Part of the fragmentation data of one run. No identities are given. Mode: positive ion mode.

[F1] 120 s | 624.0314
m/z 331.9514=3; 393.9691=3; 413.9760=2; 415.9690=2; 475.9917=4; 477.9878=6; 540.0054=13; 558.0150=5; 622.0286=100; 624.0333=4

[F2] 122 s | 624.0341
m/z 289.9432=2; 393.9695=4; 413.9779=3; 455.9864=2; 475.9922=4; 477.9894=5; 540.0057=13; 558.0161=4; 622.0288=100; 624.0336=4

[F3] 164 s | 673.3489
m/z 130.0460=32; 201.1252=32; 269.0897=47; 287.0957=100; 288.1044=44; 341.1475=43; 358.1676=50; 386.1660=93; 467.2175=36; 485.2401=56

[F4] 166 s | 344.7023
m/z 129.1037=30; 142.0853=25; 156.1000=29; 187.1069=47; 187.1441=50; 193.0747=27; 201.1225=100; 202.1255=27; 211.0874=32; 255.1064=27

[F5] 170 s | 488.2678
m/z 120.0815=50; 132.1022=48; 187.1034=59; 212.1008=100; 215.1411=57; 228.1328=48; 230.1124=79; 240.0946=71; 258.1074=78; 263.1397=50

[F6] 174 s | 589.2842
m/z 116.0701=58; 120.0796=50; 130.0630=37; 159.0902=100; 169.0967=60; 170.0597=47; 175.1193=38; 215.1387=42; 227.0992=48; 263.1364=42

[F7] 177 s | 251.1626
m/z 103.0536=42; 120.0822=52; 130.0628=37; 141.0668=37; 148.0641=39; 159.0091=42; 160.0759=43; 184.0593=38; 192.0649=40; 238.0718=100

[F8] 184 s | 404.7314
m/z 119.0813=15; 120.0801=100; 121.0830=10; 129.1016=53; 167.1190=9; 176.1051=7; 191.1162=39; 230.1129=17; 239.1467=9; 240.1341=15

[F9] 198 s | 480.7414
m/z 110.0706=60; 120.0805=44; 129.1017=100; 132.0784=41; 134.0945=39; 136.0743=81; 157.0953=56; 175.1202=43; 215.1359=81; 275.1396=47

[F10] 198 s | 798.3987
m/z 187.1066=95; 230.1143=28; 297.1553=29; 355.1987=47; 356.2004=24; 383.1910=61; 466.2271=100; 467.2325=36; 484.2424=72; 594.2847=51

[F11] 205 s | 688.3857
m/z 183.1133=23; 187.1073=55; 203.1019=43; 215.1389=22; 286.1748=24; 351.2007=23; 369.2106=100; 370.2140=22; 387.2231=25; 468.2826=30

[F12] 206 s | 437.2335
m/z 110.0686=17; 120.0792=34; 129.1019=29; 136.0761=16; 187.1477=15; 195.1112=16; 207.0669=14; 293.1457=16; 357.1818=15; 437.2346=100

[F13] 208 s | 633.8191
m/z 110.0711=15; 159.0765=20; 171.1124=10; 187.0719=20; 187.1066=100; 188.1088=7; 225.0985=8; 300.1531=16; 383.1666=10; 522.2576=7

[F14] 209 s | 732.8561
m/z 159.0919=52; 159.1100=100; 187.1064=68; 201.1210=34; 229.1156=40; 243.1368=35; 244.1243=44; 260.1439=62; 274.1106=34; 402.1947=37

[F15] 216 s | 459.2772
m/z 120.0781=73; 129.1021=56; 133.0864=62; 136.0733=100; 156.0768=59; 158.0925=59; 178.0859=59; 183.1076=64; 201.1228=74; 215.1376=69

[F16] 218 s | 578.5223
m/z 110.0696=100; 116.0723=60; 136.0742=69; 159.1133=76; 173.1303=64; 187.1054=98; 200.1396=56; 215.1357=67; 243.1296=60; 298.1359=56

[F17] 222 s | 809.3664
m/z 216.0970=41; 231.0994=23; 237.1227=38; 244.0921=100; 343.1593=64; 426.1985=23; 444.2041=22; 555.2391=25; 573.2521=25; 720.3155=25

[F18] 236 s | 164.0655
m/z 101.0385=30; 115.0542=30; 117.0410=51; 122.0375=100; 123.0443=94; 124.0499=48; 129.0431=77; 130.0510=85; 132.0416=29; 146.0618=32

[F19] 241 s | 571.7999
m/z 120.0801=80; 136.0755=54; 166.0884=56; 172.0718=65; 175.1205=59; 181.0473=100; 215.1356=82; 229.1515=71; 369.2226=95; 497.2796=66

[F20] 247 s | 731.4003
m/z 136.0746=7; 143.1171=4; 159.0878=5; 166.0815=4; 201.1217=5; 213.0868=3; 230.1616=4; 267.0955=3; 389.1240=3; 731.4028=100

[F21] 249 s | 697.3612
m/z 129.0659=3; 136.0764=2; 159.0894=2; 187.1078=3; 201.1213=3; 229.1548=2; 267.1353=3; 288.1618=2; 444.1992=2; 697.3611=100

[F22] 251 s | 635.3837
m/z 120.0778=19; 129.1026=18; 133.0850=100; 136.0745=15; 177.1104=35; 178.1106=21; 180.1006=15; 213.1232=26; 215.1366=15; 633.2764=18

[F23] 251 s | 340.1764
m/z 146.0938=95; 168.0773=64; 174.0713=63; 192.1021=76; 203.0303=59; 253.0921=68; 278.0734=65; 306.0668=100; 308.0789=62; 323.0928=78

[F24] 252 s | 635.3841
m/z 120.0782=42; 129.1033=45; 133.0851=100; 136.0743=35; 177.1126=70; 187.1022=36; 213.1251=34; 215.1390=43; 244.1233=44; 299.1477=36

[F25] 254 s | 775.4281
m/z 129.0999=5; 165.0588=4; 183.0832=4; 186.0896=3; 215.1376=6; 317.0660=15; 318.0642=3; 362.2018=3; 459.2333=3; 775.4283=100

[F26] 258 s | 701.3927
m/z 115.0842=1; 120.0808=1; 129.1022=1; 136.0762=2; 180.1015=1; 183.1448=1; 215.1317=1; 226.1145=1; 229.1543=1; 701.3918=100

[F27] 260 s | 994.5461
m/z 126.0543=7; 199.1799=4; 421.2776=6; 574.2684=5; 671.3218=21; 672.3304=8; 768.3764=100; 769.3794=56; 770.3815=14; 994.5477=22

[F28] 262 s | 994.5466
m/z 126.0565=4; 195.1100=5; 199.1767=4; 574.2747=4; 671.3239=17; 672.3209=5; 768.3771=100; 769.3812=44; 770.3881=8; 994.5458=23

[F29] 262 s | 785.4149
m/z 102.0529=4; 136.0765=4; 147.1179=4; 173.0906=5; 180.0985=4; 229.1494=8; 348.1173=4; 423.1759=4; 783.2827=4; 785.4146=100

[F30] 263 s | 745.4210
m/z 120.0797=2; 159.0898=1; 177.1083=1; 201.1217=1; 217.1189=1; 229.1530=1; 347.1616=1; 685.2920=1; 742.3910=2; 745.4210=100

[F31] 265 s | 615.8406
m/z 129.1025=17; 131.0811=31; 159.0766=52; 226.1545=39; 229.1546=100; 230.1564=15; 246.1081=16; 268.1284=17; 412.2564=13; 493.2870=13

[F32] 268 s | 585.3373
m/z 110.0707=89; 120.0804=74; 129.1014=100; 132.1006=43; 157.1344=95; 180.1013=90; 223.1488=49; 229.1491=59; 367.1352=55; 551.2480=58

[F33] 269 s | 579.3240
m/z 120.0805=23; 129.1007=23; 155.0815=27; 215.1373=100; 229.1546=22; 243.1319=33; 256.1285=24; 342.2058=24; 369.2146=25; 387.2263=32

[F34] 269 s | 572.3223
m/z 120.0792=57; 121.0851=62; 183.1116=67; 201.1236=77; 215.1368=65; 229.1197=52; 229.1550=100; 339.1659=66; 340.1656=69; 421.0931=52

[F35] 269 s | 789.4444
m/z 116.0712=2; 120.0801=2; 133.0854=3; 136.0750=2; 177.1132=2; 178.1189=2; 227.1059=2; 229.1548=2; 303.1706=2; 789.4452=100

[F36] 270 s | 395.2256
m/z 120.0805=3; 124.0748=10; 156.0734=2; 180.1015=100; 181.1041=14; 182.1069=2; 294.0638=4; 303.1701=14; 304.1744=5; 308.0826=13

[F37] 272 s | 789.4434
m/z 129.1025=9; 180.1034=7; 229.1544=8; 230.1635=6; 243.1285=6; 244.1183=8; 315.1060=7; 329.1242=7; 787.4382=7; 789.4435=100

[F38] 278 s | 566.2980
m/z 110.0714=81; 120.0811=58; 129.1022=58; 130.0638=100; 136.0756=60; 180.1038=99; 199.1788=59; 201.0846=61; 252.1066=61; 564.2843=91

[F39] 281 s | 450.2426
m/z 120.0794=45; 142.0316=32; 159.0911=37; 180.0993=75; 244.1340=38; 269.1215=34; 302.1490=33; 304.1010=38; 325.1165=74; 450.2474=100

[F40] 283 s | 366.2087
m/z 120.0812=43; 124.0746=100; 166.0835=67; 167.1183=57; 188.0708=34; 231.1463=36; 258.1434=40; 267.1740=35; 285.1828=52; 297.1235=37

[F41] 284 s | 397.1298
m/z 180.1003=100; 181.1049=16; 294.0644=11; 296.0795=11; 308.0834=62; 309.0858=12; 310.0782=22; 325.1122=7; 351.0904=8; 397.1308=42

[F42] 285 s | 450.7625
m/z 120.0806=81; 129.0995=71; 155.0801=58; 177.1053=36; 180.1007=51; 229.1526=100; 230.1545=41; 240.1313=36; 302.1474=44; 325.1209=35

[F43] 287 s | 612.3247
m/z 102.0561=53; 120.0794=75; 129.1024=100; 166.0838=52; 171.1155=56; 180.1003=86; 189.0896=53; 201.0838=51; 217.0768=51; 229.1153=49

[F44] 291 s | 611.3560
m/z 120.0797=51; 129.1027=46; 166.0863=46; 173.1273=58; 180.1029=100; 181.0513=81; 201.1217=56; 229.1548=78; 343.1685=66; 344.1746=67

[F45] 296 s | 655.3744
m/z 111.0437=42; 133.0853=100; 136.0756=38; 180.1004=64; 289.0685=38; 303.1749=42; 338.1720=41; 348.1577=53; 652.3367=49; 652.8423=40

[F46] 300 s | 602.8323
m/z 116.0685=36; 120.0811=67; 136.0755=34; 155.1162=31; 156.0740=35; 180.1013=38; 300.1547=40; 345.1404=39; 358.1532=32; 359.1605=100

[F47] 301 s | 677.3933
m/z 133.0862=100; 138.0919=37; 166.0854=67; 180.1017=47; 216.0984=36; 225.1208=40; 337.1199=39; 430.2042=56; 464.2208=41; 490.1951=54

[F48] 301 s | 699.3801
m/z 133.0857=21; 136.0755=20; 150.0877=16; 177.1118=21; 180.1025=24; 186.0869=21; 245.0806=16; 437.2309=21; 696.8799=28; 699.3788=100

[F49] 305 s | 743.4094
m/z 180.1010=17; 185.1614=11; 229.1528=15; 303.1728=17; 393.2091=16; 525.2858=13; 740.3986=15; 740.8977=14; 741.3916=20; 743.4036=100

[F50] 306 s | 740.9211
m/z 133.0858=92; 136.0750=50; 173.0786=62; 177.1124=100; 215.1371=50; 229.1547=55; 303.1722=57; 305.1559=50; 393.2114=53; 437.2323=45

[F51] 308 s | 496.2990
m/z 104.1058=12; 111.0421=6; 124.9977=6; 136.0729=6; 180.1012=10; 184.0728=100; 185.0748=6; 299.1412=6; 343.1652=11; 398.3370=7

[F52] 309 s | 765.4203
m/z 133.0849=16; 136.0751=19; 137.0571=10; 177.1115=19; 180.1005=24; 275.1524=12; 393.2066=11; 525.2937=12; 762.4064=17; 765.4175=100

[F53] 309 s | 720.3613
m/z 120.0784=8; 166.0852=11; 180.1019=13; 229.1492=7; 472.2063=100; 473.2095=54; 474.2201=7; 595.2729=8; 596.2827=9; 720.3613=52

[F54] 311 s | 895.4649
m/z 171.1133=14; 187.1071=100; 209.0929=15; 216.0969=9; 244.0914=18; 298.1388=13; 316.1497=9; 357.1758=16; 428.2131=13; 511.2504=11

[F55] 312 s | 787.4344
m/z 133.0849=29; 159.0957=19; 166.0858=23; 201.1140=19; 481.2610=19; 569.3146=17; 784.4182=18; 784.9248=17; 785.4246=16; 787.4287=100

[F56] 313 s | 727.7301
m/z 120.0792=20; 136.0769=17; 187.1431=100; 188.1465=14; 215.1366=33; 230.0760=21; 293.1085=10; 349.1475=28; 364.1555=11; 377.1418=16

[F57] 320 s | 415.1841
m/z 188.0679=4; 206.0811=5; 230.0791=4; 289.1167=5; 290.1015=100; 291.1038=19; 292.1104=4; 308.0877=4; 326.0950=10; 369.0989=10

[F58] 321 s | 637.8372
m/z 120.0792=21; 185.1640=25; 203.1141=10; 226.1170=34; 229.1519=100; 230.1566=21; 316.1237=15; 333.1519=26; 345.1419=29; 355.1585=22

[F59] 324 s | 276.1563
m/z 112.0740=4; 123.0423=100; 124.0444=9; 138.0894=80; 139.0928=16; 149.0597=7; 152.1049=11; 153.1125=6; 154.1193=10; 276.1567=65

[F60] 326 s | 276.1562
m/z 112.0730=9; 123.0428=100; 124.0454=10; 138.0896=86; 139.0926=10; 149.0563=10; 152.1060=8; 153.1112=9; 154.1205=13; 276.1566=60

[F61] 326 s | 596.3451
m/z 343.1616=41; 344.1680=100; 345.1736=83; 346.1758=15; 469.2481=12; 470.2600=61; 471.2621=18; 593.3228=14; 594.3278=12; 596.3442=15

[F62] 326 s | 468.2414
m/z 110.0681=81; 156.0764=37; 180.1000=73; 241.1558=34; 288.1408=35; 291.1702=33; 331.1252=43; 343.1612=54; 420.2831=80; 466.2853=100

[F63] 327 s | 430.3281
m/z 100.0736=3; 128.0683=32; 140.1035=4; 156.1008=3; 161.1303=6; 180.0971=3; 255.2080=5; 273.2171=7; 343.1635=2; 430.3258=100

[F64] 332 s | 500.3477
m/z 162.1114=52; 180.0987=27; 375.1566=31; 424.2859=34; 441.3084=39; 453.3076=23; 470.3312=25; 483.3213=100; 484.3242=42; 500.3472=90

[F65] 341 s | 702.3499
m/z 180.1019=30; 229.1536=16; 277.1194=30; 303.1739=18; 437.1651=51; 454.1957=100; 455.2052=49; 578.2717=27; 579.2734=17; 702.3486=95

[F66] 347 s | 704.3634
m/z 180.0999=32; 277.1171=37; 303.1703=22; 437.1691=50; 454.1956=100; 455.2008=65; 507.2576=23; 578.2758=28; 702.3475=57; 704.3614=66

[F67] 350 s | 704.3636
m/z 166.0875=58; 180.1000=95; 303.1713=53; 454.1938=100; 455.2002=46; 507.2607=44; 577.2659=94; 580.2867=45; 702.3510=61; 704.3659=75

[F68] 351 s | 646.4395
m/z 126.0898=11; 145.1313=20; 157.1328=17; 164.1047=15; 223.1429=100; 224.1452=24; 259.1653=13; 412.2784=10; 520.2443=9; 646.4413=13

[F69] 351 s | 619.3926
m/z 214.1076=43; 232.1167=25; 388.2867=18; 393.9659=22; 455.9851=28; 475.9935=21; 477.9893=28; 529.3619=20; 540.0045=100; 558.0142=34

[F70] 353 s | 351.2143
m/z 107.0827=46; 122.0949=66; 124.0747=47; 126.0948=53; 180.1002=100; 195.1184=56; 219.1082=47; 304.1159=45; 319.1396=47; 351.2106=61

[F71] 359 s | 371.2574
m/z 131.0847=41; 145.0991=72; 159.1162=41; 166.0843=55; 169.1007=53; 171.1184=36; 185.1318=42; 335.2386=66; 353.2436=66; 371.2535=100

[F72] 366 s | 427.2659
m/z 107.0854=5; 159.1160=6; 166.0860=5; 173.1330=4; 180.1028=5; 273.2159=5; 344.1715=5; 355.2609=11; 356.2677=9; 427.2665=100

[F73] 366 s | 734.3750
m/z 166.0880=12; 180.1015=100; 181.1055=30; 303.1683=92; 304.1738=15; 307.1270=43; 308.1312=15; 343.1611=19; 432.2116=18; 591.3153=15

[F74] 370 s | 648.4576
m/z 145.1321=10; 222.1595=11; 223.1439=100; 224.1469=12; 388.2831=20; 390.2979=17; 396.2904=11; 558.4224=8; 646.4420=11; 648.4570=19

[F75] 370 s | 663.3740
m/z 129.1016=100; 214.1182=57; 228.1332=41; 229.1169=33; 311.1702=33; 343.1614=36; 375.2239=69; 388.2849=34; 499.2870=35; 646.3575=35

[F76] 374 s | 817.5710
m/z 159.1126=4; 247.1654=5; 261.1792=7; 337.2478=4; 355.2578=44; 356.2605=11; 373.2683=100; 374.2717=22; 391.2773=5; 486.3151=9

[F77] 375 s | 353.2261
m/z 157.0958=28; 159.1131=33; 166.0848=37; 213.1578=46; 229.1894=21; 255.2086=20; 343.1626=34; 344.1637=42; 351.2047=33; 353.2235=100

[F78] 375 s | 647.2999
m/z 166.0833=50; 325.1136=40; 337.1139=73; 339.1298=41; 449.1901=41; 450.1960=100; 462.1970=43; 490.1931=45; 492.2068=55; 615.2732=93

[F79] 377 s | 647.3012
m/z 180.0982=56; 204.0651=70; 325.1147=39; 337.1150=95; 339.1287=41; 432.1913=68; 450.1984=100; 451.1991=40; 490.1932=75; 615.2799=49

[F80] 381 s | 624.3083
m/z 299.1385=5; 301.1530=8; 414.1737=5; 468.2126=12; 469.2122=5; 477.9845=6; 540.0037=14; 558.0140=5; 605.2917=5; 622.0269=100

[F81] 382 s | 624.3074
m/z 301.1530=5; 331.9520=3; 393.9713=4; 455.9882=4; 468.2109=4; 475.9922=5; 477.9887=7; 540.0031=19; 558.0161=9; 622.0277=100

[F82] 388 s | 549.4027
m/z 159.0818=10; 173.1299=8; 175.1208=6; 321.2582=6; 343.1654=6; 447.2401=9; 527.1936=6; 531.3954=10; 547.3619=11; 549.4025=100

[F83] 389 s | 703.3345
m/z 343.1655=100; 344.1707=32; 453.1649=23; 454.1736=28; 455.1811=26; 578.2501=53; 579.2542=23; 591.3201=60; 592.3209=22; 703.3347=26

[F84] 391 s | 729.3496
m/z 202.0857=28; 317.1124=32; 365.1486=42; 366.1529=34; 490.2283=33; 491.2375=35; 613.2977=83; 614.3069=24; 615.3163=100; 616.3174=44

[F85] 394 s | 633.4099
m/z 180.0993=16; 224.0890=21; 228.1246=16; 246.1329=40; 301.1554=21; 388.2829=100; 389.2853=34; 543.3807=46; 544.3813=21; 633.4078=32

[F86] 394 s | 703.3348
m/z 343.1655=17; 381.1437=16; 453.1647=47; 454.1710=49; 455.1803=55; 456.1840=16; 578.2496=100; 579.2540=38; 593.3337=16; 703.3344=45

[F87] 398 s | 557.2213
m/z 195.0611=19; 213.0711=14; 281.0999=70; 299.1101=35; 343.1666=16; 367.1338=39; 385.1453=17; 453.1731=23; 471.1758=22; 557.2178=100

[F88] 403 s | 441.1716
m/z 117.0709=4; 124.0748=5; 175.1022=4; 195.1175=7; 196.1111=38; 201.1630=4; 224.1033=8; 252.1372=100; 253.1405=24; 343.1605=5

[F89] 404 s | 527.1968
m/z 114.0548=46; 120.0789=46; 121.1021=57; 180.1005=42; 261.1870=39; 293.2094=48; 343.1598=40; 355.2625=43; 511.3194=100; 525.3132=44

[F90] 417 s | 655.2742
m/z 166.0862=5; 217.1624=5; 238.1045=12; 289.1847=5; 301.1510=5; 325.1464=9; 357.2784=9; 596.2596=8; 653.3834=5; 655.2767=100

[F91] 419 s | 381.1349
m/z 228.0547=71; 230.0507=38; 245.1176=50; 257.1215=49; 266.0751=33; 280.0872=70; 281.0826=34; 292.0862=66; 309.1165=30; 381.1354=100

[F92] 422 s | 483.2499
m/z 102.0920=2; 103.0378=4; 158.0273=2; 162.1116=100; 163.1148=8; 276.1426=2; 322.1461=3; 340.1548=3; 424.1788=11; 425.1811=4

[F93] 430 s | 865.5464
m/z 175.1493=7; 215.1769=6; 243.2087=6; 339.2668=14; 355.2584=15; 357.2769=100; 358.2795=26; 373.2676=11; 389.2667=7; 397.2710=14

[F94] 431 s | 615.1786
m/z 120.0760=3; 148.0728=3; 166.0841=3; 291.1681=2; 293.1805=2; 497.1537=3; 556.1645=7; 557.1743=4; 613.3232=3; 615.1782=100

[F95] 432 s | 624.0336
m/z 393.9692=5; 413.9756=2; 415.9721=3; 455.9855=3; 475.9916=3; 477.9869=6; 540.0044=14; 558.0140=6; 622.0292=100; 624.0295=3

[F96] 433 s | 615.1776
m/z 124.0760=3; 289.1488=4; 303.1734=3; 343.1626=3; 497.1516=6; 556.1661=13; 557.1661=6; 594.4007=3; 598.3918=3; 615.1782=100

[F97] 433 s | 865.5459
m/z 195.1381=3; 215.1808=4; 243.2098=5; 321.2582=3; 339.2666=11; 340.2727=4; 357.2777=100; 358.2797=27; 359.2834=4; 375.2885=4

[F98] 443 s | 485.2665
m/z 102.0904=4; 103.0378=5; 105.0713=3; 159.1160=4; 162.1115=100; 163.1168=9; 175.1546=4; 282.1482=4; 342.1724=5; 426.1916=15

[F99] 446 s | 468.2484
m/z 117.0674=6; 145.0999=10; 164.0677=6; 180.0951=6; 219.1372=6; 245.1525=8; 355.2616=6; 451.3303=100; 452.3321=28; 453.3352=8

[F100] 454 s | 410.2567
m/z 147.1151=81; 161.1305=64; 173.1333=69; 215.1769=70; 271.2256=96; 272.2325=62; 309.2541=90; 355.2596=100; 356.2652=61; 373.2726=57

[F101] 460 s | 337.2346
m/z 89.0155=11; 91.0582=14; 111.0958=11; 177.0963=11; 199.1429=25; 222.1091=12; 238.1702=12; 303.1284=11; 335.2285=15; 337.2341=100

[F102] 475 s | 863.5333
m/z 309.2586=43; 355.2623=62; 357.2780=33; 371.2568=35; 373.2729=100; 374.2772=29; 391.2821=70; 413.2638=58; 471.3068=82; 472.3093=32

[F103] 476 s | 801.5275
m/z 355.2614=2; 373.2719=4; 391.2825=4; 392.2858=2; 411.2509=100; 412.2534=24; 413.2656=69; 414.2687=15; 415.2718=2; 431.2755=2

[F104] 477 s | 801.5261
m/z 355.2628=3; 373.2727=6; 374.2745=2; 391.2833=6; 392.2867=3; 411.2505=100; 412.2533=27; 413.2655=72; 414.2681=17; 431.2751=2

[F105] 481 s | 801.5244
m/z 166.0846=3; 303.1661=3; 373.2636=4; 390.2847=3; 409.2570=3; 411.2497=100; 412.2536=21; 413.2609=26; 414.2711=10; 486.3117=3

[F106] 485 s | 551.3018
m/z 135.1168=14; 175.1456=14; 177.1621=19; 190.1639=15; 235.1693=15; 263.1647=13; 271.2015=15; 317.2092=15; 453.3322=21; 551.3019=100

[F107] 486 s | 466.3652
m/z 151.0786=13; 170.0984=10; 179.1095=8; 191.0997=9; 275.1893=8; 343.1655=9; 395.2889=9; 412.2138=8; 464.2597=9; 466.3665=100

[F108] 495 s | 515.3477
m/z 149.1288=9; 166.0855=13; 175.1486=9; 191.1051=10; 261.1561=9; 356.1780=9; 415.2844=15; 469.3391=9; 499.3253=9; 515.3458=100

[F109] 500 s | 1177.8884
m/z 339.2682=16; 357.2821=100; 358.2832=68; 359.2853=7; 375.2899=46; 376.2927=11; 393.2995=5; 767.5815=5; 785.5955=27; 786.5975=18

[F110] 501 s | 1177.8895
m/z 339.2684=12; 357.2819=100; 358.2831=61; 359.2849=7; 375.2901=40; 376.2931=10; 393.2989=4; 767.5823=5; 785.5954=27; 786.5976=13

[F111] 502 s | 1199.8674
m/z 413.2659=6; 414.2698=2; 415.2823=100; 416.2848=26; 417.2879=4; 433.2922=12; 434.2953=3; 807.5735=14; 808.5776=7; 809.5754=2

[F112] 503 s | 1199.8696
m/z 413.2655=38; 414.2682=11; 415.2823=100; 416.2854=23; 417.2872=6; 433.2914=12; 434.2945=4; 807.5721=12; 808.5775=7; 809.5771=3

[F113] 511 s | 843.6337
m/z 355.2616=9; 357.2807=12; 373.2724=9; 397.3091=100; 398.3124=27; 399.3172=9; 415.3186=64; 416.3206=20; 449.2875=12; 455.3093=10

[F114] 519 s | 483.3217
m/z 147.1169=10; 184.0703=16; 197.1327=11; 215.1805=11; 299.2551=17; 355.2655=11; 421.3262=10; 467.2760=10; 468.3146=20; 483.3195=100

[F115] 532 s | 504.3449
m/z 142.9362=55; 183.1156=59; 211.1443=49; 227.1813=57; 339.2719=100; 423.2869=63; 424.2936=52; 467.2754=56; 501.3334=79; 502.3506=72

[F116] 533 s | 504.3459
m/z 119.0854=78; 166.0897=99; 195.0021=71; 213.1631=89; 374.3011=66; 419.1977=63; 423.2897=74; 483.3193=68; 501.3459=100; 502.3405=80

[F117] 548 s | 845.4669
m/z 129.1068=11; 264.1059=7; 313.0231=7; 335.1900=9; 398.0840=8; 459.2542=8; 465.1783=8; 518.3340=10; 674.2438=7; 845.4662=100

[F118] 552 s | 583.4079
m/z 114.0918=31; 173.1263=13; 187.1470=16; 190.0534=15; 217.1252=13; 241.1153=13; 329.2029=18; 422.2973=18; 581.2852=19; 583.4078=100

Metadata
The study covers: Homo sapiens, Rattus norvegicus
Mass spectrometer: maXis
Preparation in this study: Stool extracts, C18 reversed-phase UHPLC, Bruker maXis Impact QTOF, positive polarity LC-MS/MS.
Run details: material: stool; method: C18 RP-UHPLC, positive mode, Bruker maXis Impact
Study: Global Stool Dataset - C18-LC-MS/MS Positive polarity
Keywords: Stool
Accession: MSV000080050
